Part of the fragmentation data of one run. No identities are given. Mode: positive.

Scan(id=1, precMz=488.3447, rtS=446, productMz=[125.0626, 145.9648, 177.1169, 195.1212, 222.0191, 222.1169, 224.0783, 228.9391, 259.1544, 283.2585, 391.3401, 392.3416, 393.3480, 408.3651, 409.1568, 441.3293, 452.3443, 453.3544, 475.4360, 485.3057, 485.3479, 486.3680], ab=[51, 55, 49, 208, 46, 49, 62, 55, 51, 71, 999, 285, 60, 99, 88, 51, 46, 49, 51, 46, 49, 64])

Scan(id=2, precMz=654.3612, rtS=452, productMz=[105.0705, 138.0896, 147.1189, 148.0886, 148.1200, 169.0864, 230.0896, 261.1000, 337.0249, 337.0998, 338.0291, 393.0897, 457.3536, 458.3611, 469.1187, 525.1788, 543.2970, 581.2404, 637.3030, 638.3098, 639.3135, 651.4409], ab=[74, 104, 152, 80, 107, 74, 68, 68, 458, 190, 143, 140, 74, 77, 71, 95, 74, 80, 999, 586, 98, 77])

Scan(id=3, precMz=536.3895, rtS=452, productMz=[99.1169, 152.0561, 175.0973, 221.1430, 229.1466, 309.2789, 310.2804, 452.3946, 453.3977, 454.4028, 457.3498, 458.3517, 459.3467, 489.8096, 512.8224, 524.8787, 525.3661, 527.3434, 527.8481, 533.3928, 533.8793, 534.3865], ab=[47, 43, 43, 53, 45, 345, 83, 83, 63, 45, 999, 296, 47, 49, 47, 61, 81, 73, 51, 65, 171, 79])

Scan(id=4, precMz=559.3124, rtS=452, productMz=[102.0660, 133.0871, 142.9369, 157.0985, 166.0899, 212.1247, 225.0748, 232.1328, 251.8105, 283.1547, 296.2953, 298.1528, 309.2799, 342.1679, 383.2260, 391.2935, 392.2104, 399.9100, 455.3347, 480.4210, 497.3317, 547.3874], ab=[604, 976, 581, 790, 604, 581, 581, 999, 697, 860, 557, 511, 534, 581, 581, 534, 534, 557, 767, 651, 534, 557])

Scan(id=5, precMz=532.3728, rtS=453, productMz=[133.0870, 177.1085, 181.0854, 195.9740, 204.0092, 204.0972, 233.0303, 239.1485, 293.1450, 346.7434, 379.3400, 403.2208, 413.2552, 415.2542, 419.3522, 435.3693, 436.3726, 452.3956, 453.4023, 498.3653, 509.0161, 527.0251], ab=[128, 70, 67, 58, 58, 61, 58, 122, 79, 73, 61, 79, 107, 67, 61, 999, 244, 399, 210, 70, 67, 67])

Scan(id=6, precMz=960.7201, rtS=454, productMz=[105.0685, 136.1179, 179.1243, 190.9522, 202.0997, 239.0937, 265.1578, 292.2062, 309.2766, 310.2850, 311.2850, 341.1647, 400.2719, 457.3475, 468.3400, 559.2908, 560.2993, 662.8576, 943.6550, 957.6276, 958.4091, 958.7538], ab=[75, 83, 83, 94, 75, 83, 75, 79, 999, 220, 145, 79, 94, 83, 83, 201, 87, 79, 118, 98, 90, 79])

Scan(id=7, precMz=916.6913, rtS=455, productMz=[229.9208, 245.9332, 246.9260, 247.9329, 250.9087, 299.9301, 309.2783, 310.2824, 319.9346, 321.9257, 339.9418, 341.9265, 342.9225, 360.9355, 431.9494, 433.9452, 454.9330, 545.9481, 565.9642, 657.9731, 677.9811, 789.9907], ab=[168, 110, 113, 359, 203, 159, 510, 130, 122, 371, 148, 136, 130, 122, 125, 240, 142, 191, 408, 153, 556, 999])

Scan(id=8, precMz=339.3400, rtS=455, productMz=[105.0308, 179.1404, 303.3055, 319.7428, 337.1045], ab=[93, 93, 55, 102, 999])

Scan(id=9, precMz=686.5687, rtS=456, productMz=[117.0951, 133.0870, 168.1063, 169.0730, 265.1634, 287.1645, 299.2864, 300.2993, 308.1885, 321.7381, 324.2274, 337.9044, 343.3215, 343.7552, 368.2472, 431.8373, 440.9787, 568.8613, 625.4858, 669.5129, 681.4816, 682.0126], ab=[335, 484, 320, 211, 296, 195, 304, 203, 203, 265, 203, 203, 234, 328, 195, 226, 226, 375, 226, 999, 218, 203])

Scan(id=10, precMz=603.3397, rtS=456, productMz=[121.0619, 131.0081, 135.0438, 142.9393, 163.0829, 177.1158, 233.0790, 239.0951, 243.1194, 274.2147, 283.1123, 323.2222, 329.2199, 365.1291, 411.3049, 429.3083, 483.3624, 484.9380, 499.3654, 523.3519, 523.4110, 524.4473], ab=[560, 512, 633, 999, 463, 536, 487, 487, 487, 487, 536, 585, 633, 609, 487, 536, 731, 512, 804, 974, 512, 731])

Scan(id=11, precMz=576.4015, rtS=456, productMz=[141.1153, 251.2399, 283.1549, 284.1570, 307.2260, 337.1121, 357.2285, 398.3672, 419.3158, 427.3580, 479.3932, 480.3996, 493.3546, 496.4178, 497.4263, 501.3742, 521.3674, 541.4040, 542.4868, 568.4252, 574.8614, 576.3931], ab=[77, 77, 73, 81, 85, 53, 105, 61, 81, 81, 530, 267, 65, 999, 400, 182, 77, 73, 81, 77, 89, 73])

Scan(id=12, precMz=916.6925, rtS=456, productMz=[229.9242, 238.9545, 247.9301, 250.9134, 288.0058, 309.2782, 319.9329, 321.9277, 342.9195, 433.9415, 451.9582, 453.9470, 454.9395, 543.9613, 545.9595, 563.9669, 565.9677, 635.9763, 675.9849, 677.9794, 789.9882, 899.6320], ab=[207, 132, 291, 132, 125, 363, 254, 410, 185, 266, 298, 250, 169, 144, 344, 169, 579, 141, 185, 748, 999, 138])

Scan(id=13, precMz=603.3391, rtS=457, productMz=[107.0464, 131.0096, 135.0877, 142.9388, 170.0905, 195.0567, 199.0946, 221.0736, 251.1864, 268.9952, 287.1531, 347.2527, 395.3195, 425.2358, 483.3650, 484.3626, 485.3672, 500.3546, 523.3539, 523.4182, 524.4509, 568.3873], ab=[226, 349, 217, 810, 226, 292, 226, 264, 226, 226, 292, 292, 245, 226, 999, 490, 302, 462, 575, 669, 584, 245])

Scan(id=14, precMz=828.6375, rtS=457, productMz=[123.1148, 147.1137, 191.0348, 213.0003, 218.0614, 231.8605, 233.1701, 237.1488, 251.0982, 309.2788, 310.2820, 342.8894, 347.2804, 424.2442, 425.2727, 469.9121, 596.3351, 605.2996, 737.9579, 811.5754, 812.5749, 826.4935], ab=[71, 62, 65, 71, 57, 71, 57, 62, 59, 999, 156, 59, 57, 62, 57, 68, 105, 57, 74, 241, 74, 59])

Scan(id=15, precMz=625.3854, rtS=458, productMz=[133.0911, 545.4014, 546.4060, 547.4112, 614.9359, 615.4444, 615.9358, 623.4531], ab=[46, 999, 387, 167, 52, 53, 43, 61])

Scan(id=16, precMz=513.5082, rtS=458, productMz=[95.0867, 109.1025, 110.1062, 125.1321, 139.1507, 151.1472, 153.0556, 155.1782, 161.1236, 178.1343, 221.2265, 222.2291, 239.2375, 240.2397, 257.2478, 258.2498, 275.2563, 276.2616, 444.1867, 470.2107, 510.3472, 511.3458], ab=[62, 105, 44, 108, 87, 60, 48, 62, 46, 50, 114, 103, 999, 276, 546, 195, 151, 52, 48, 48, 167, 57])

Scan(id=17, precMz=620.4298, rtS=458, productMz=[126.9933, 133.0877, 221.1402, 250.9280, 285.2741, 287.1847, 287.9601, 327.2073, 333.2515, 334.2511, 357.3450, 494.2898, 502.8144, 523.4191, 524.4258, 540.4467, 541.4500, 542.4514, 545.3990, 614.9324, 615.4426, 618.5240], ab=[49, 80, 68, 57, 57, 55, 49, 64, 53, 70, 72, 51, 96, 398, 90, 999, 437, 76, 246, 100, 121, 51])

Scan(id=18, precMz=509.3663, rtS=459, productMz=[109.1030, 111.1130, 123.1205, 133.0848, 137.1335, 173.0828, 183.2133, 197.0776, 211.1299, 221.2273, 239.2360, 257.2479, 270.8079, 275.2544, 283.1764, 314.2774, 427.3491, 471.3480, 485.8162, 493.4076, 506.3481, 507.3620], ab=[118, 118, 123, 164, 154, 123, 123, 123, 195, 123, 999, 492, 128, 149, 231, 195, 128, 123, 190, 190, 149, 487])

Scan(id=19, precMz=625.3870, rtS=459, productMz=[545.4034, 546.4062, 547.4069, 614.9357, 615.4377, 623.3879, 623.4571], ab=[999, 468, 74, 52, 49, 55, 105])

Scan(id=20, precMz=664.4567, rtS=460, productMz=[237.1640, 264.1617, 291.2114, 339.9027, 344.2269, 346.7361, 347.7327, 533.3519, 567.4447, 568.4518, 569.4730, 583.0031, 584.2662, 584.4746, 585.4756, 586.4802, 589.4275, 593.7137, 661.1288, 661.3691, 661.4326, 662.1362], ab=[88, 77, 88, 99, 81, 81, 84, 92, 173, 125, 77, 77, 77, 999, 551, 136, 411, 81, 92, 147, 103, 84])

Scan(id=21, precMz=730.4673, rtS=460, productMz=[291.2182, 615.4433, 633.4547, 634.4593, 635.4627, 649.4169], ab=[41, 71, 999, 502, 103, 45])

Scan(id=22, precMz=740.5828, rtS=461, productMz=[107.0505, 141.1129, 145.1062, 159.1411, 234.0482, 243.1287, 271.0271, 278.1100, 309.1315, 309.2777, 310.2801, 320.2550, 407.3073, 490.2983, 616.4487, 617.4432, 658.7028, 723.5192, 725.4003, 736.3978, 737.4008, 738.3906], ab=[81, 89, 85, 93, 85, 85, 102, 93, 93, 999, 235, 85, 85, 97, 166, 158, 93, 240, 89, 345, 426, 138])

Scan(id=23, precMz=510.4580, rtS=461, productMz=[133.0861, 134.0936, 141.1677, 156.1779, 174.1017, 177.1131, 178.1050, 217.1082, 221.1446, 265.1631, 283.1762, 284.1781, 299.2958, 343.3198, 346.7287, 361.3247, 449.3715, 465.3573, 493.4083, 494.4112, 495.4094, 508.3460], ab=[189, 50, 56, 46, 46, 77, 48, 58, 50, 87, 237, 46, 129, 112, 54, 46, 62, 56, 999, 289, 83, 50])

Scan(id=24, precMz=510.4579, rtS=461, productMz=[133.0852, 177.1126, 191.1062, 205.1207, 221.1363, 265.1624, 283.1736, 284.1779, 299.2960, 343.3153, 344.3290, 485.8087, 493.4099, 494.4137, 495.3253], ab=[114, 115, 51, 77, 54, 56, 206, 43, 129, 49, 41, 48, 999, 434, 44])

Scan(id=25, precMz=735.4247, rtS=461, productMz=[123.0894, 229.0895, 239.0846, 243.1233, 243.9943, 257.0112, 271.1515, 309.1454, 337.1153, 357.0179, 439.3496, 555.2863, 571.4232, 573.4462, 615.4418, 616.4468, 617.4479, 631.4440, 633.4587, 634.4537, 655.5428, 733.4908], ab=[86, 90, 189, 103, 95, 99, 90, 86, 90, 99, 86, 90, 99, 90, 999, 448, 144, 107, 95, 366, 90, 131])

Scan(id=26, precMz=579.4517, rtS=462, productMz=[102.0680, 133.0848, 163.1488, 177.1096, 178.1173, 179.1137, 221.1726, 229.1437, 239.1520, 240.1278, 267.1213, 313.2982, 327.3043, 461.2633, 528.3679, 562.5230, 570.9127, 571.4132, 573.3726, 576.3350, 577.4103, 577.4954], ab=[757, 886, 338, 548, 403, 386, 338, 354, 338, 419, 386, 354, 370, 451, 370, 628, 999, 596, 451, 531, 500, 354])

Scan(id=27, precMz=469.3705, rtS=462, productMz=[109.1070, 125.1345, 127.1526, 133.0858, 134.0923, 177.1088, 177.1633, 195.1260, 205.1096, 213.1128, 239.1514, 239.2338, 240.1568, 243.1286, 298.1634, 299.2933, 361.8161, 427.1974, 449.3812, 450.3857, 451.3858, 467.4170], ab=[147, 180, 153, 206, 180, 213, 173, 160, 147, 153, 506, 233, 193, 140, 153, 213, 133, 226, 999, 586, 366, 147])

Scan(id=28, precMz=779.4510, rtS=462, productMz=[147.1008, 235.1993, 239.0855, 239.1922, 241.1116, 295.1945, 342.9076, 347.2598, 354.2173, 365.1311, 365.2658, 467.3381, 659.4713, 660.4686, 675.4719, 677.4829, 678.4846, 679.4921, 699.5234, 738.2005, 768.5400, 777.7001], ab=[138, 151, 157, 119, 132, 119, 119, 138, 126, 151, 220, 157, 999, 490, 151, 201, 245, 377, 138, 132, 144, 132])

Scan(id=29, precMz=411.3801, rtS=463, productMz=[91.0519, 95.0814, 105.0706, 107.0546, 109.1029, 129.0722, 129.9860, 141.0184, 172.0958, 213.1627, 217.1873, 219.2137, 251.0445, 252.0441, 253.1627, 271.1679, 353.8657, 378.2605, 394.3646, 396.3794, 396.4256, 409.2976], ab=[519, 403, 384, 461, 403, 442, 365, 403, 403, 461, 442, 384, 461, 500, 423, 442, 403, 384, 557, 384, 999, 691])

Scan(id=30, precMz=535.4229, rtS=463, productMz=[111.0742, 133.0864, 196.1271, 243.1566, 250.0438, 266.9967, 272.8796, 281.0120, 313.8862, 357.3324, 389.2630, 471.1971, 499.8579, 504.8710, 526.8858, 527.3876, 527.8895, 528.4092, 529.3653, 529.8619, 532.3833, 533.3739], ab=[207, 534, 176, 144, 132, 151, 144, 144, 151, 138, 157, 176, 163, 170, 999, 641, 459, 163, 207, 295, 201, 226])

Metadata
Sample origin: Homo sapiens
Instrument: maXis
Sample: material: skin swab
Data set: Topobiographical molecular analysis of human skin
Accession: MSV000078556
